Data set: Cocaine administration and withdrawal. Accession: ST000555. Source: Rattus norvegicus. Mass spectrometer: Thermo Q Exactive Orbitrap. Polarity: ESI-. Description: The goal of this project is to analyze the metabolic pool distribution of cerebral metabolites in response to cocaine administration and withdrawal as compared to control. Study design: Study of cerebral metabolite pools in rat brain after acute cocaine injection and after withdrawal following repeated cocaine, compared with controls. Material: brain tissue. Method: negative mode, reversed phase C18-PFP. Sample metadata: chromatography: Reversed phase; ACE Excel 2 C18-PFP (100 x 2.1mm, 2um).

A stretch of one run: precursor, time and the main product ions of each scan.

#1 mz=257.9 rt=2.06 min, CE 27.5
80.9 90
178.0 999
179.1 88

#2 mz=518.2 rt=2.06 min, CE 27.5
194.0 999

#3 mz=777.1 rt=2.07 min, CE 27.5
258.0 999
518.2 54
540.2 83
541.2 22

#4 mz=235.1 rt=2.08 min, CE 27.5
74.0 97
159.9 999
161.1 105
191.0 553
192.1 47
220.3 29

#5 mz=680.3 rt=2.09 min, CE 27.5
194.1 212
221.1 134
280.9 20
305.2 21
323.2 55
338.2 130
339.4 23
383.1 157
384.2 28
407.1 506
408.1 61
409.1 35
425.2 53
485.1 999
486.3 92
620.1 22
661.2 22
662.1 28

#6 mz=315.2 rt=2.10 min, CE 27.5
123.0 43
153.0 999

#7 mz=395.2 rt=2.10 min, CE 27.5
233.1 999

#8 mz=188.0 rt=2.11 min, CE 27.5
144.1 999

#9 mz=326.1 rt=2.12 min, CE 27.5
161.1 27
164.1 156
236.0 999
266.0 53
278.0 491
308.1 44

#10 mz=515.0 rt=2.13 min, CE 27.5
144.1 21
164.0 49
188.0 999
236.0 119
278.1 41
326.0 724

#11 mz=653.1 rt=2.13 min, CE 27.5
236.1 208
278.2 95
326.0 999

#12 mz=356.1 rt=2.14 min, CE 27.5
194.0 999

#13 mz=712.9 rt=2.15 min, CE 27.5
356.1 999

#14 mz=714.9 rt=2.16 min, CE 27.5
356.1 999

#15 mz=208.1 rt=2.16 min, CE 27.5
119.0 43
120.0 191
121.1 87
145.0 44
146.1 81
163.0 41
164.0 999
189.0 38
190.0 61

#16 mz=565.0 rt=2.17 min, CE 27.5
194.0 62
356.1 999

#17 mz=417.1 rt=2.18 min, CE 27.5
207.1 50
208.1 999

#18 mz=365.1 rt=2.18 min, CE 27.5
203.1 204
245.1 26
275.0 999
287.1 32
305.1 83
317.0 321
347.0 46

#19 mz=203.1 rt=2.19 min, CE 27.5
116.0 266
142.0 121
159.0 999
173.1 24
186.0 107

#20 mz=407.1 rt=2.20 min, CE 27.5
203.2 999

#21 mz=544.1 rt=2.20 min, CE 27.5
203.1 999

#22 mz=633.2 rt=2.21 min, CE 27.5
429.2 999
430.2 287

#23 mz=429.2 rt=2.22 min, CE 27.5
167.0 24
203.1 235
204.1 26
225.1 999
226.0 108
265.0 49
266.1 91
298.1 204
299.1 56
339.2 23
400.2 76
401.2 20

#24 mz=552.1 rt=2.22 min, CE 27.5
520.2 999

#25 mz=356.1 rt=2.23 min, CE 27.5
194.0 999

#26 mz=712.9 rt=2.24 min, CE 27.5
356.1 999
622.3 23

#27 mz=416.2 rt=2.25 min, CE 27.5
373.3 50
398.3 93
399.0 999
400.2 45

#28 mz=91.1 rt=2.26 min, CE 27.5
59.0 63
71.0 97
89.0 40
90.9 999

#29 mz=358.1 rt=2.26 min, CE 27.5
121.9 999
194.0 419
195.0 614
196.0 53

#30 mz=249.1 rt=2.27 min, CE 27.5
73.9 23
113.0 41
130.9 999
174.0 77
205.1 26

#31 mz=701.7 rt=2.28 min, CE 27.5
568.0 85
581.0 55
590.0 680
590.9 87
661.7 26
670.6 332
671.4 48
677.5 145
679.7 23
683.6 307
684.5 45
692.5 999

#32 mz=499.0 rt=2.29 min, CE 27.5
249.1 999

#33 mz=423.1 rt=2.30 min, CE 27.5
217.0 999
218.1 86
261.1 65
379.1 344
380.1 42

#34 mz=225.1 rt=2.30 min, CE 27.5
81.0 214
82.9 999
84.0 45
125.1 100
129.8 29
143.2 278
180.8 38
192.1 26
207.1 771
207.9 95
209.2 30

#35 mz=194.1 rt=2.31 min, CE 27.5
122.1 74
122.9 999
124.1 47
135.1 195
194.1 707

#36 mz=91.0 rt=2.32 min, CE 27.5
59.0 67
71.0 92
89.0 41
91.0 999

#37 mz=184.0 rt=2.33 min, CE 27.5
56.9 43
68.9 104
71.0 40
72.1 24
89.1 355
91.8 25
97.0 43
101.0 114
109.0 70
109.9 21
121.0 101
125.0 151
127.1 38
135.1 23
139.1 999
140.1 118
140.9 62
142.8 32
150.0 74
152.9 112
165.1 414
166.0 46
167.0 25

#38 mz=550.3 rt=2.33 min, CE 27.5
187.8 33
189.0 20
233.1 21
258.0 50
259.2 22
316.1 183
324.0 35
334.2 85
342.1 21
364.3 77
385.2 22
404.3 27
422.5 34
431.2 32
445.5 96
446.5 45
452.2 61
461.4 36
463.4 77
475.2 151
476.2 42
485.4 31
489.4 27
505.2 130
506.1 90
513.9 24
518.3 37
519.6 93
520.3 999
521.4 462
531.0 115
532.2 730
533.2 287
534.0 41

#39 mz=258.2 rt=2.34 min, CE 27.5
170.0 21
178.0 39
199.1 999
239.1 31
240.2 75

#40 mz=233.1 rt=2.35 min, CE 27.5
162.1 999
163.1 90
174.0 30
190.1 27
204.1 34
216.1 45
